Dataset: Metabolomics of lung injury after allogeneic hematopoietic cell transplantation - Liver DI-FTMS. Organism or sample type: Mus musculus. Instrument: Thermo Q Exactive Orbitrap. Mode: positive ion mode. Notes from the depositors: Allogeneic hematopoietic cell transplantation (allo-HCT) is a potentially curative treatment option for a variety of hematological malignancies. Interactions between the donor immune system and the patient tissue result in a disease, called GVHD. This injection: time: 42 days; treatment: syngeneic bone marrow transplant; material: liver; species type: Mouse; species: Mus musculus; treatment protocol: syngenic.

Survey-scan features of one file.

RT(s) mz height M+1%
369 906.822 4.1e6 -
369 909.841 3.0e6 -
369 848.648 6.6e5 -
369 415.212 6.5e5 -
375 782.569 2.8e7 64
375 758.570 2.1e7 -
375 879.804 1.4e7 86
375 899.789 1.3e7 -
375 882.814 1.0e7 88
375 885.827 8.0e6 88
375 832.585 5.6e6 -
375 846.755 5.1e6 -
375 851.789 2.9e6 -
375 922.786 2.8e6 -
375 769.557 2.3e6 -
375 819.631 2.1e6 -
375 796.634 1.5e6 -
375 799.643 1.4e6 -
375 929.824 1.2e6 67
375 792.553 1.0e6 -
375 888.801 8.4e5 -
375 639.566 7.8e5 -
375 634.541 7.6e5 -
375 664.603 7.6e5 -
375 790.623 7.1e5 -
375 801.685 7.0e5 -
375 898.798 6.6e5 -
375 786.505 6.5e5 -
375 368.425 6.0e5 -
375 195.123 5.6e5 -
380 906.827 3.8e6 -
380 817.624 3.8e6 -
380 839.618 2.5e6 -
380 780.554 2.1e6 67
380 797.638 1.4e6 -
380 899.878 1.3e6 -
380 951.810 9.9e5 -
380 948.801 9.7e5 -
380 901.817 9.0e5 -
380 744.554 8.8e5 -
380 737.580 6.9e5 -
391 173.449 1.2e6 -
391 388.254 1.0e6 -
391 344.228 6.2e5 -
396 736.576 6.2e5 -
401 905.822 5.2e6 -
401 792.553 1.1e6 -
401 880.740 1.0e6 63
401 886.786 7.5e5 -
401 499.350 7.3e5 -
407 758.570 2.2e7 -
407 908.837 2.5e6 -
407 681.651 6.8e5 -
407 772.585 6.7e5 -
407 704.578 6.4e5 -
407 881.757 5.9e5 -
412 794.628 2.3e6 72
418 880.815 7.3e6 -
418 864.824 1.8e6 -
418 800.647 1.6e6 -
418 822.641 1.6e6 -
418 898.875 1.5e6 -
418 798.640 1.4e6 -
418 928.831 1.4e6 -
423 790.538 1.0e6 -
423 951.810 1.0e6 -
423 923.888 6.0e5 -
428 784.581 1.2e7 -
428 799.644 1.2e6 -
428 779.649 7.1e5 -
428 429.373 6.3e5 -
428 674.654 5.9e5 -
434 832.584 4.9e6 -
434 946.785 1.2e6 -
434 902.888 7.3e5 -
439 840.621 1.8e6 -
439 780.554 1.6e6 -
439 900.882 1.1e6 -
439 797.638 1.1e6 -
439 793.557 7.5e5 -
439 904.760 7.2e5 -
439 415.211 5.9e5 -
444 782.569 2.7e7 -
444 879.810 1.3e7 -
444 886.832 6.1e6 -
444 849.774 4.6e6 -
444 871.758 4.5e6 -
444 817.624 3.4e6 76
444 905.836 1.1e6 -
444 662.572 5.8e5 -
450 769.557 2.4e6 53
450 929.831 1.1e6 -
450 928.830 1.0e6 -
450 848.648 6.1e5 -
455 288.290 1.2e6 -
461 781.557 1.2e6 59
461 799.644 1.2e6 -
461 610.184 9.1e5 -
461 195.102 7.0e5 -
461 463.364 5.9e5 -
466 783.573 1.6e7 -
466 886.835 6.3e6 -
466 905.827 4.9e6 73
466 906.824 4.1e6 78
466 912.851 1.8e6 -
466 917.860 1.8e6 -
466 820.634 1.7e6 -
466 798.640 1.2e6 -
466 792.553 1.2e6 -
466 921.880 9.3e5 -
466 849.651 6.4e5 -
466 637.560 5.6e5 -
466 537.165 5.6e5 -
477 951.811 9.1e5 -
477 923.888 6.8e5 -
477 673.651 6.2e5 -
477 953.818 5.9e5 -
477 904.895 5.4e5 -
477 800.630 5.2e5 -
482 882.819 9.1e6 -
482 879.813 7.8e6 -
482 881.818 6.5e6 -
482 768.554 4.4e6 -
482 800.648 1.4e6 -
482 930.839 7.9e5 -
482 772.567 7.4e5 -
504 885.828 2.3e6 -
504 886.834 2.3e6 -
509 636.249 3.2e5 -
509 934.421 3.0e5 -
509 344.228 2.8e5 -
509 529.462 2.7e5 -
525 703.626 2.0e5 -
530 505.411 1.9e6 28
530 316.212 3.2e5 -
530 900.882 3.2e5 -
530 239.149 2.6e5 -
530 921.881 2.5e5 -
530 600.394 2.2e5 -
530 902.888 2.1e5 -
530 870.376 1.9e5 -
536 463.364 2.6e5 -
536 684.203 2.0e5 -
541 485.359 1.5e5 -
547 792.553 2.3e5 73
552 871.758 9.8e5 -
552 917.860 3.6e5 -
552 611.544 1.5e5 -
557 476.307 2.6e5 -
557 805.665 1.4e5 -
563 880.744 2.2e5 -
563 809.569 1.8e5 -
573 758.570 4.7e6 -
573 818.627 5.8e5 -
573 839.617 4.3e5 -
573 917.865 3.1e5 -
573 923.888 1.5e5 -
573 785.568 1.4e5 -
606 344.228 3.3e5 -
606 476.307 1.6e5 -
606 300.202 1.6e5 -
